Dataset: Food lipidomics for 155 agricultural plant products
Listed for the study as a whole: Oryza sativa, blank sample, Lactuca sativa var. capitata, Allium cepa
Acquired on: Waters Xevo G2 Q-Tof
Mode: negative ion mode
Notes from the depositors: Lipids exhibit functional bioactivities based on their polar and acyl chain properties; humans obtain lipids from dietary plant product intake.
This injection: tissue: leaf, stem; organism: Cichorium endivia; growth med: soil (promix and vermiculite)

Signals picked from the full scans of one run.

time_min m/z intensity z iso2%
9.42 697.468 5.1e2 - -
9.42 142.883 3.4e2 - -
9.42 673.452 2.4e2 - -
9.42 691.437 2.3e2 - -
9.42 106.041 2.0e2 - -
9.42 120.055 1.6e2 - -
9.42 121.043 1.5e2 - -
9.43 793.430 1.6e2 - -
9.43 696.480 5.4e2 - -
9.43 195.811 2.3e2 - -
9.43 124.055 1.8e2 - -
9.44 699.489 2.2e2 - -
9.44 735.459 1.7e2 - -
9.45 1474.032 2.8e2 - -
9.45 734.469 2.0e2 - -
9.45 696.464 7.3e2 - -
9.45 691.426 3.7e2 - -
9.45 1475.092 1.6e2 - -
9.46 136.049 1.7e2 - -
9.47 974.843 3.8e2 - -
9.47 670.450 2.2e2 - -
9.47 792.402 1.7e2 - -
9.47 673.462 3.5e2 - -
9.47 975.882 1.6e2 - -
9.47 201.957 1.6e2 - -
9.48 791.408 2.4e2 - -
9.48 148.052 2.0e2 - -
9.49 139.007 2.2e2 - -
9.49 793.435 2.0e2 - -
9.49 1097.922 2.0e2 - -
9.49 673.485 3.8e2 - -
9.49 937.538 3.7e2 - -
9.49 107.026 2.3e2 - -
9.49 199.804 2.0e2 - -
9.49 485.280 1.7e2 - -
9.49 195.808 1.6e2 - -
9.49 870.619 1.6e2 1 -
9.50 672.468 6.0e2 - -
9.50 974.836 2.9e2 - -
9.50 756.451 1.9e2 - -
9.50 136.053 1.5e2 - -
9.51 771.403 4.1e2 - -
9.51 106.040 3.4e2 - -
9.51 134.035 2.0e2 - -
9.51 162.895 1.7e2 - -
9.51 197.807 1.6e2 - -
9.51 938.546 4.5e2 - -
9.51 322.710 2.9e2 - -
9.51 120.059 1.7e2 - -
9.52 953.521 4.2e2 - -
9.52 694.453 3.3e2 - -
9.52 144.883 3.0e2 - -
9.52 320.717 2.8e2 - -
9.53 121.034 1.6e2 - -
9.53 127.053 1.7e2 - -
9.54 148.053 3.0e2 - -
9.54 758.451 4.8e2 - -
9.55 756.438 3.7e2 - -
9.55 197.804 2.4e2 - -
9.56 124.050 3.0e2 - -
9.56 146.965 1.5e2 - -
9.57 694.461 3.6e2 - -
9.57 937.523 2.4e2 - -
9.57 159.976 1.7e2 - -
9.57 780.445 1.6e2 - -
9.57 187.940 1.9e2 - -
9.57 182.837 1.9e2 - -
9.58 144.881 2.5e2 - -
9.58 670.455 2.2e2 - -
9.58 195.807 6.1e2 - -
9.59 197.812 1.8e2 - -
9.59 952.536 1.5e2 - -
9.59 769.428 3.9e2 - -
9.59 138.019 1.8e2 - -
9.60 669.443 4.7e2 - -
9.60 694.471 3.4e2 - -
9.60 142.888 2.9e2 - -
9.60 144.877 2.4e2 - -
9.60 187.944 1.7e2 - -
9.60 110.046 1.5e2 - -
9.61 127.052 1.9e2 - -
9.61 110.036 1.5e2 - -
9.61 485.284 2.1e2 - -
9.61 734.473 1.6e2 - -
9.61 100.933 6.3e2 - -
9.61 699.501 3.8e2 - -
9.63 691.432 1.8e2 - -
9.63 694.453 5.7e2 - -
9.63 197.809 2.2e2 - -
9.63 134.038 2.0e2 - -
9.63 150.066 1.9e2 - -
9.65 672.468 6.1e2 - -
9.65 485.284 2.0e2 - -
9.65 157.928 1.7e2 - -
9.65 144.880 2.4e2 - -
9.65 106.039 2.0e2 - -
9.66 674.490 1.6e2 - -
9.66 322.714 3.1e2 - -
9.66 187.942 1.5e2 - -
9.67 148.050 2.5e2 - -
9.67 754.417 2.3e2 - -
9.67 136.053 2.7e2 - -
9.67 791.426 1.9e2 - -
9.68 1004.862 3.8e2 - -
9.68 769.441 2.7e2 - -
9.68 123.051 2.0e2 - -
9.68 758.458 2.0e2 - -
9.68 757.449 1.7e2 - -
9.69 732.448 1.6e2 - -
9.69 697.485 5.9e2 - -
9.69 322.712 2.0e2 - -
9.69 199.806 1.5e2 - -
9.70 669.451 5.4e2 - -
9.70 696.469 5.2e2 - -
9.71 674.680 3.5e2 - -
9.71 123.055 2.1e2 - -
9.72 694.465 3.7e2 - -
9.72 937.528 3.0e2 - -
9.72 195.808 2.4e2 - -
9.72 146.964 2.4e2 - -
9.73 109.042 5.6e2 - -
9.73 939.541 2.7e2 - -
9.73 169.874 1.8e2 - -
9.74 106.040 3.4e2 - -
9.74 951.517 2.4e2 - -
9.75 697.479 5.6e2 - -
9.75 669.459 4.7e2 - -
9.75 195.812 2.6e2 - -
9.75 485.283 1.6e2 - -
9.75 320.716 1.5e2 - -
9.76 144.882 4.3e2 - -
9.76 180.842 6.3e2 - -
9.76 673.475 3.4e2 - -
9.77 674.692 5.7e2 - -
9.78 691.429 2.5e2 - -
9.78 124.053 2.4e2 - -
9.78 670.463 2.4e2 - -
9.78 952.513 2.3e2 - -
9.78 142.883 2.3e2 - -
9.78 669.447 6.0e2 - -
9.78 224.892 1.9e2 - -
9.78 139.005 3.6e2 - -
9.78 758.467 1.9e2 - -
9.79 123.055 2.5e2 - -
9.79 699.490 1.8e2 - -
9.79 696.476 5.3e2 - -
9.79 937.541 4.2e2 - -
9.79 697.492 3.7e2 - -
9.80 106.042 1.9e2 - -
9.81 756.448 2.8e2 - -
9.81 691.439 2.1e2 - -
9.81 670.450 1.9e2 - -
9.82 157.933 2.4e2 - -
9.82 939.555 1.5e2 - -
9.82 953.518 1.5e2 - -
9.82 219.845 2.0e2 - -
9.82 134.034 1.8e2 - -
9.82 1472.957 1.5e2 - -
9.83 324.710 1.7e2 - -
9.83 197.810 2.0e2 - -
9.84 673.681 3.9e2 - -
9.84 144.883 2.9e2 - -
9.84 320.720 2.0e2 - -
9.84 938.530 4.4e2 - -
9.85 755.429 1.7e2 - -
9.85 231.928 1.6e2 - -
9.86 793.431 1.8e2 - -
9.87 195.811 3.8e2 - -
9.87 318.719 1.7e2 - -
9.88 669.455 5.1e2 1 -
9.88 937.527 4.6e2 - -
9.88 952.520 2.4e2 - -
9.88 756.454 2.0e2 - -
9.88 124.051 3.0e2 - -
9.89 158.976 6.6e2 - -
9.90 137.039 2.8e2 - -
9.90 1052.870 1.9e2 - -
9.90 672.467 7.2e2 - -
9.90 139.009 3.2e2 - -
9.90 144.883 3.1e2 - -
9.90 112.997 2.5e2 - -
9.90 245.942 2.2e2 - -
9.90 146.964 2.2e2 - -
9.91 199.807 2.4e2 - -
9.91 756.479 2.1e2 - -
9.91 134.038 1.6e2 - -
9.92 697.489 4.4e2 1 -
9.92 694.453 4.2e2 - -
9.92 136.050 2.4e2 - -
9.92 697.476 5.6e2 - -
9.92 732.458 3.0e2 - -
9.92 691.428 2.8e2 - -
9.92 130.041 1.8e2 - -
9.93 938.546 2.8e2 - -
9.93 758.467 2.0e2 - -
9.93 1462.034 1.9e2 - -
9.93 159.977 1.9e2 - -
9.93 696.475 5.8e2 - -
9.94 142.882 3.1e2 - -
9.94 127.053 2.2e2 - -
9.94 670.459 3.6e2 - -
9.94 756.425 3.6e2 - -
9.94 698.472 2.7e2 - -
9.95 938.524 1.8e2 - -
9.96 669.455 5.6e2 - -
9.96 187.939 2.6e2 - -
9.96 197.806 2.0e2 - -
9.96 696.462 7.3e2 - -
9.96 691.446 3.3e2 - -
9.96 953.536 2.5e2 - -
9.97 756.440 2.2e2 - -
9.97 180.842 7.1e2 - -
9.97 134.038 1.7e2 - -
9.98 673.489 4.2e2 - -
9.98 162.841 1.8e2 - -
9.99 139.009 1.8e2 - -
9.99 1053.894 1.9e2 - -
9.99 187.939 4.2e2 - -
9.99 938.533 3.3e2 1 -
9.99 137.008 2.4e2 - -
9.99 231.927 2.4e2 - -
10.00 146.968 2.0e2 - -
10.00 952.514 3.4e2 - -
10.00 694.466 3.1e2 - -
10.00 698.483 1.8e2 - -
10.00 142.877 1.7e2 - -
10.01 320.713 3.5e2 - -
10.01 692.432 1.7e2 - -
10.01 1463.066 3.8e2 - -
10.01 124.050 3.3e2 - -
10.01 144.881 3.1e2 - -
10.02 699.486 4.2e2 - -
10.02 673.467 3.0e2 - -
10.02 195.811 1.8e2 - -
10.02 106.045 2.4e2 - -
10.03 937.525 3.4e2 - -
10.04 1052.886 4.0e2 - -
10.04 756.451 3.6e2 - -
10.04 739.447 1.9e2 - -
10.04 870.626 5.0e2 - -
10.05 485.283 2.8e2 - -
10.05 691.443 2.2e2 1 -
10.05 180.841 7.2e2 - -
10.05 937.541 4.1e2 1 76
10.05 197.809 3.4e2 - -
10.05 952.504 2.6e2 - -
10.05 187.943 2.1e2 - -
10.05 106.040 1.7e2 - -
10.06 951.505 3.4e2 - -
10.07 669.455 7.1e2 - -
10.08 937.527 4.0e2 - -
10.08 699.505 3.5e2 - -
10.08 734.449 2.5e2 - -
10.08 756.436 2.5e2 - -
10.08 136.049 3.2e2 - -
10.08 322.716 2.5e2 - -
10.08 734.465 1.7e2 - -
10.09 691.421 2.6e2 - -
10.09 670.453 3.6e2 - -
10.09 139.005 1.5e2 - -
10.10 123.058 5.0e2 - -
10.10 187.941 1.7e2 - -
10.10 197.808 1.8e2 - -
10.11 158.974 5.2e2 - -
10.11 758.473 1.8e2 - -
10.11 757.452 2.1e2 - -
10.11 137.037 1.8e2 - -
10.12 698.474 2.5e2 - -
10.12 148.051 1.6e2 - -
10.12 216.908 2.0e2 - -
10.12 106.039 1.7e2 - -
10.13 691.435 4.4e2 - -
10.13 951.523 5.5e2 - -
10.13 670.454 2.5e2 - -
10.14 952.503 5.0e2 - -
10.14 953.519 3.2e2 - -
10.14 756.449 2.2e2 - -
10.14 696.477 5.6e2 - -
10.14 320.719 5.1e2 - -
10.16 322.715 2.6e2 - -
10.16 106.043 1.7e2 - -
10.16 134.038 1.7e2 - -
10.16 124.053 1.7e2 - -
10.16 758.452 1.6e2 - -
10.16 669.453 6.6e2 - -
10.17 158.974 5.1e2 - -
10.18 691.434 3.5e2 - -
10.18 938.550 1.9e2 - -
10.18 195.811 2.0e2 - -
10.18 137.012 1.7e2 - -
10.19 758.470 3.9e2 - -
10.19 124.051 3.5e2 - -
10.19 670.470 2.7e2 - -
10.19 696.471 5.6e2 - -
10.19 692.450 1.6e2 - -
10.20 697.473 6.4e2 - -
10.20 144.880 4.7e2 - -
10.20 245.942 3.4e2 - -
10.20 187.944 1.6e2 - -
10.21 951.505 1.6e2 - -
10.21 219.840 2.0e2 - -
10.22 673.474 3.9e2 - -
10.23 180.837 6.8e2 - -
10.23 142.883 4.3e2 - -
10.23 698.476 2.4e2 - -
10.23 937.546 3.6e2 - -
10.23 699.493 3.4e2 - -
10.23 144.883 2.3e2 - -
10.25 124.050 2.3e2 - -
10.25 672.473 7.1e2 - -
10.25 756.459 2.0e2 - -
10.26 756.443 2.5e2 - -
10.26 951.503 2.4e2 - -
10.26 320.725 2.1e2 - -
10.26 673.487 1.6e2 - -
10.27 195.809 2.2e2 - -
10.28 138.019 1.8e2 - -
10.28 793.424 2.4e2 - -
10.28 146.964 1.9e2 - -
10.28 139.006 1.7e2 - -
10.29 127.049 2.2e2 - -
10.29 791.420 2.3e2 - -
10.29 698.485 2.3e2 - -
10.30 701.725 3.4e2 - -
10.30 694.460 5.9e2 - -
10.30 696.472 5.3e2 - -
10.30 938.548 2.2e2 - -
10.30 952.498 2.1e2 - -
10.30 158.977 5.3e2 - -
10.31 1080.921 2.8e2 - -
10.31 670.459 2.1e2 - -
10.31 692.442 1.5e2 - -
10.31 195.814 1.8e2 - -
10.32 123.054 2.1e2 - -
10.32 951.505 2.1e2 - -
10.33 938.556 2.4e2 - -
10.33 669.450 6.0e2 - -
10.33 123.053 2.7e2 - -
10.33 106.039 1.9e2 - -
10.34 144.882 3.7e2 - -
10.34 673.477 1.6e2 - -
10.35 699.499 3.0e2 - -
10.35 753.413 1.5e2 - -
10.35 197.809 2.2e2 - -
10.35 137.006 1.8e2 - -
10.36 146.966 2.1e2 - -
10.36 734.457 2.2e2 - -
10.36 758.472 2.0e2 - -
10.37 672.467 6.5e2 - -
10.37 106.042 1.7e2 - -
10.37 1079.917 3.4e2 - -
10.37 670.447 2.8e2 - -
10.37 729.428 2.5e2 - -
10.37 187.941 1.8e2 - -
10.37 123.021 1.9e2 - -
10.38 696.468 6.5e2 - -
10.38 694.463 4.0e2 - -
10.38 324.708 3.0e2 - -
10.38 1491.047 2.9e2 - -
10.39 699.495 2.5e2 - -
10.39 1080.901 1.9e2 - -
10.39 142.881 1.8e2 - -
10.40 197.808 1.6e2 - -
10.40 1492.076 2.2e2 - -
10.40 124.050 2.0e2 - -
10.41 937.544 3.7e2 - -
10.41 485.284 2.6e2 - -
10.42 1080.920 4.8e2 - -
10.42 134.038 2.0e2 - -
10.42 769.449 1.6e2 - -
10.42 1490.061 1.5e2 - -
10.42 764.455 2.6e2 - -
10.42 758.473 1.6e2 - -
10.43 182.837 1.7e2 - -
10.43 158.976 5.8e2 - -
10.44 320.712 2.6e2 - -
10.44 697.484 4.6e2 - -
10.44 144.883 2.9e2 - -
10.45 245.940 1.5e2 - -
10.45 148.052 2.3e2 - -
10.46 162.893 2.1e2 - -
10.46 127.050 1.5e2 - -
10.47 937.532 3.7e2 - -
10.47 670.450 3.6e2 - -
10.47 322.717 3.0e2 - -
10.47 735.456 1.7e2 - -
10.47 123.056 1.6e2 - -
10.47 694.454 4.5e2 - -
10.47 696.478 3.3e2 - -
10.47 115.918 1.7e2 - -
10.48 124.051 2.4e2 - -
10.48 134.035 2.1e2 - -
10.49 324.714 2.5e2 - -
10.49 669.448 6.6e2 - -
10.49 697.484 3.9e2 - -
10.50 320.716 3.2e2 - -
10.50 144.880 3.6e2 - -
10.50 137.031 2.4e2 - -
10.50 780.444 1.6e2 - -
10.51 187.941 2.4e2 - -
